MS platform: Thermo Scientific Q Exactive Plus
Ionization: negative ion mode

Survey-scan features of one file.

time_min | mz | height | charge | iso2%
1.07 | 157.012 | 3.6e5 | - | -
1.07 | 128.960 | 2.4e5 | - | -
1.07 | 158.979 | 1.2e5 | - | -
1.07 | 222.963 | 1.1e5 | - | -
1.13 | 146.966 | 1.5e5 | - | -
1.17 | 198.937 | 3.0e5 | - | -
1.19 | 88.988 | 8.5e5 | - | -
1.20 | 146.939 | 1.1e5 | - | -
1.22 | 207.931 | 1.5e5 | - | -
1.23 | 115.004 | 4.7e5 | 1 | -
1.23 | 235.926 | 1.6e5 | - | -
1.23 | 190.929 | 1.5e5 | - | -
1.24 | 247.057 | 1.2e5 | - | -
1.25 | 175.061 | 9.9e5 | 1 | -
1.26 | 195.087 | 2.8e5 | - | -
1.26 | 261.073 | 1.1e6 | 1 | 9
1.26 | 163.061 | 1.1e6 | - | -
1.26 | 173.057 | 8.5e5 | - | -
1.26 | 172.062 | 8.2e5 | - | -
1.26 | 217.083 | 7.7e5 | - | -
1.26 | 229.083 | 7.6e5 | - | -
1.26 | 201.088 | 6.6e5 | - | -
1.26 | 593.194 | 6.5e5 | - | -
1.26 | 155.010 | 6.2e5 | - | -
1.26 | 237.062 | 5.7e5 | - | -
1.26 | 242.115 | 5.7e5 | - | -
1.26 | 541.105 | 5.7e5 | 1 | -
1.26 | 228.099 | 5.5e5 | - | -
1.26 | 221.067 | 5.5e5 | - | -
1.26 | 549.167 | 5.1e5 | - | -
1.26 | 154.015 | 4.6e5 | - | -
1.26 | 236.078 | 4.3e5 | - | -
1.26 | 158.046 | 4.1e5 | - | -
1.26 | 411.126 | 3.8e5 | - | -
1.26 | 206.049 | 3.7e5 | - | -
1.26 | 332.110 | 3.7e5 | - | -
1.26 | 323.029 | 3.6e5 | - | -
1.26 | 255.055 | 3.5e5 | - | -
1.26 | 285.119 | 3.3e5 | - | -
1.26 | 319.115 | 3.2e5 | - | -
1.26 | 193.072 | 3.2e5 | - | -
1.26 | 304.115 | 3.1e5 | - | -
1.26 | 269.088 | 3.1e5 | - | -
1.26 | 353.073 | 3.1e5 | - | -
1.26 | 242.078 | 3.0e5 | - | -
1.26 | 242.031 | 3.0e5 | - | -
1.26 | 390.116 | 2.9e5 | - | -
1.26 | 187.036 | 2.8e5 | - | -
1.26 | 112.040 | 2.8e5 | - | -
1.26 | 413.130 | 2.7e5 | - | -
1.26 | 238.072 | 2.7e5 | - | -
1.26 | 92.026 | 2.7e5 | - | -
1.26 | 350.109 | 2.6e5 | - | -
1.26 | 139.051 | 2.6e5 | - | -
1.26 | 355.101 | 2.6e5 | - | -
1.26 | 318.094 | 2.6e5 | - | -
1.26 | 389.131 | 2.5e5 | - | -
1.26 | 248.041 | 2.4e5 | - | -
1.26 | 165.023 | 2.4e5 | - | -
1.26 | 362.121 | 2.4e5 | - | -
1.26 | 185.057 | 2.3e5 | - | -
1.26 | 376.100 | 2.3e5 | - | -
1.26 | 591.178 | 2.3e5 | - | -
1.26 | 430.158 | 2.3e5 | - | -
1.26 | 635.203 | 2.3e5 | - | -
1.26 | 357.105 | 2.2e5 | - | -
1.26 | 311.099 | 2.2e5 | - | -
1.26 | 503.162 | 2.2e5 | - | -
1.26 | 313.079 | 2.2e5 | - | -
1.26 | 195.033 | 2.2e5 | - | -
1.26 | 145.014 | 2.2e5 | - | -
1.26 | 281.027 | 2.1e5 | - | -
1.26 | 246.118 | 2.1e5 | - | -
1.26 | 190.018 | 2.1e5 | - | -
1.26 | 459.135 | 2.1e5 | - | -
1.26 | 447.137 | 2.0e5 | - | -
1.26 | 273.109 | 2.0e5 | - | -
1.26 | 311.038 | 1.9e5 | - | -
1.26 | 169.026 | 1.9e5 | - | -
1.26 | 283.104 | 1.9e5 | - | -
1.26 | 280.050 | 1.9e5 | - | -
1.26 | 232.046 | 1.8e5 | - | -
1.26 | 643.172 | 1.8e5 | - | -
1.26 | 233.024 | 1.8e5 | - | -
1.26 | 331.126 | 1.7e5 | - | -
1.26 | 233.078 | 1.7e5 | - | -
1.26 | 306.050 | 1.6e5 | - | -
1.26 | 295.067 | 1.5e5 | - | -
1.26 | 376.136 | 1.5e5 | - | -
1.26 | 371.120 | 1.5e5 | - | -
1.26 | 150.042 | 1.5e5 | - | -
1.26 | 299.100 | 1.5e5 | - | -
1.26 | 711.219 | 1.4e5 | - | -
1.26 | 274.105 | 1.4e5 | - | -
1.26 | 317.147 | 1.3e5 | - | -
1.26 | 369.104 | 1.3e5 | - | -
1.26 | 329.110 | 1.2e5 | - | -
1.26 | 250.039 | 1.2e5 | - | -
1.26 | 361.136 | 1.2e5 | - | -
1.26 | 259.057 | 1.2e5 | - | -
1.26 | 330.942 | 1.1e5 | - | -
1.26 | 176.056 | 1.1e5 | - | -
1.26 | 341.109 | 1.1e5 | - | -
1.26 | 267.072 | 1.0e5 | - | -
1.26 | 442.156 | 1.0e5 | - | -
1.26 | 276.073 | 1.0e5 | - | -
1.26 | 260.125 | 1.0e5 | - | -
1.27 | 173.009 | 1.1e6 | - | -
1.27 | 122.025 | 1.1e6 | - | -
1.27 | 289.068 | 1.1e6 | 1 | -
1.27 | 111.009 | 1.0e6 | - | -
1.27 | 85.030 | 9.5e5 | - | -
1.27 | 171.030 | 9.4e5 | - | -
1.27 | 167.021 | 7.8e5 | - | -
1.27 | 292.104 | 7.8e5 | - | -
1.27 | 185.093 | 7.6e5 | - | -
1.27 | 344.040 | 7.6e5 | - | -
1.27 | 187.073 | 7.4e5 | - | -
1.27 | 204.051 | 7.2e5 | - | -
1.27 | 285.084 | 7.1e5 | - | -
1.27 | 186.041 | 6.4e5 | 1 | -
1.27 | 95.014 | 5.3e5 | - | -
1.27 | 241.058 | 5.2e5 | - | -
1.27 | 318.131 | 5.1e5 | - | -
1.27 | 216.051 | 5.1e5 | - | -
1.27 | 332.146 | 5.0e5 | - | -
1.27 | 244.094 | 4.8e5 | - | -
1.27 | 272.078 | 4.8e5 | - | -
1.27 | 194.013 | 4.7e5 | - | -
1.27 | 173.093 | 4.6e5 | - | -
1.27 | 159.030 | 4.6e5 | - | -
1.27 | 152.023 | 4.4e5 | - | -
1.27 | 288.120 | 4.2e5 | - | -
1.27 | 305.018 | 4.2e5 | - | -
1.27 | 359.084 | 4.1e5 | - | -
1.27 | 192.034 | 4.0e5 | - | -
1.27 | 116.072 | 4.0e5 | - | -
1.27 | 218.067 | 3.9e5 | - | -
1.27 | 234.062 | 3.9e5 | - | -
1.27 | 190.072 | 3.9e5 | - | -
1.27 | 497.189 | 3.8e5 | - | -
1.27 | 209.013 | 3.8e5 | - | -
1.27 | 269.070 | 3.8e5 | - | -
1.27 | 227.023 | 3.8e5 | - | -
1.27 | 419.130 | 3.7e5 | - | -
1.27 | 414.163 | 3.4e5 | - | -
1.27 | 267.996 | 3.3e5 | - | -
1.27 | 302.136 | 3.2e5 | - | -
1.27 | 175.073 | 3.2e5 | - | -
1.27 | 247.094 | 3.1e5 | - | -
1.27 | 169.018 | 3.1e5 | - | -
1.27 | 316.151 | 3.1e5 | - | -
1.27 | 495.183 | 3.0e5 | - | -
1.27 | 451.121 | 2.9e5 | - | -
1.27 | 359.157 | 2.9e5 | - | -
1.27 | 248.078 | 2.9e5 | - | -
1.27 | 377.121 | 2.9e5 | - | -
1.27 | 217.035 | 2.8e5 | - | -
1.27 | 235.046 | 2.7e5 | - | -
1.27 | 114.056 | 2.7e5 | - | -
1.27 | 275.089 | 2.7e5 | - | -
1.27 | 300.084 | 2.7e5 | - | -
1.27 | 486.182 | 2.7e5 | - | -
1.27 | 322.043 | 2.6e5 | - | -
1.27 | 272.089 | 2.6e5 | - | -
1.27 | 312.022 | 2.5e5 | - | -
1.27 | 198.041 | 2.5e5 | - | -
1.27 | 110.025 | 2.5e5 | - | -
1.27 | 202.072 | 2.4e5 | - | -
1.27 | 248.024 | 2.4e5 | - | -
1.27 | 200.056 | 2.4e5 | - | -
1.27 | 108.020 | 2.4e5 | - | -
1.27 | 313.115 | 2.2e5 | - | -
1.27 | 301.104 | 2.1e5 | - | -
1.27 | 360.141 | 2.1e5 | - | -
1.27 | 345.142 | 2.1e5 | - | -
1.27 | 352.101 | 2.0e5 | - | -
1.27 | 307.060 | 2.0e5 | - | -
1.27 | 358.089 | 2.0e5 | - | -
1.27 | 127.040 | 1.9e5 | - | -
1.27 | 271.057 | 1.9e5 | - | -
1.27 | 231.968 | 1.9e5 | - | -
1.27 | 346.056 | 1.9e5 | - | -
1.27 | 260.078 | 1.8e5 | - | -
1.27 | 156.030 | 1.8e5 | - | -
1.27 | 219.051 | 1.8e5 | - | -
1.27 | 221.030 | 1.8e5 | - | -
1.27 | 324.529 | 1.8e5 | - | -
1.27 | 358.126 | 1.7e5 | - | -
1.27 | 139.017 | 1.7e5 | - | -
1.27 | 346.126 | 1.6e5 | - | -
1.27 | 223.038 | 1.6e5 | - | -
1.27 | 162.040 | 1.6e5 | - | -
1.27 | 316.115 | 1.6e5 | - | -
1.27 | 173.046 | 1.5e5 | - | -
1.27 | 310.115 | 1.5e5 | - | -
1.27 | 402.115 | 1.5e5 | - | -
1.27 | 253.039 | 1.5e5 | - | -
1.27 | 382.173 | 1.4e5 | - | -
1.27 | 89.232 | 1.4e5 | - | -
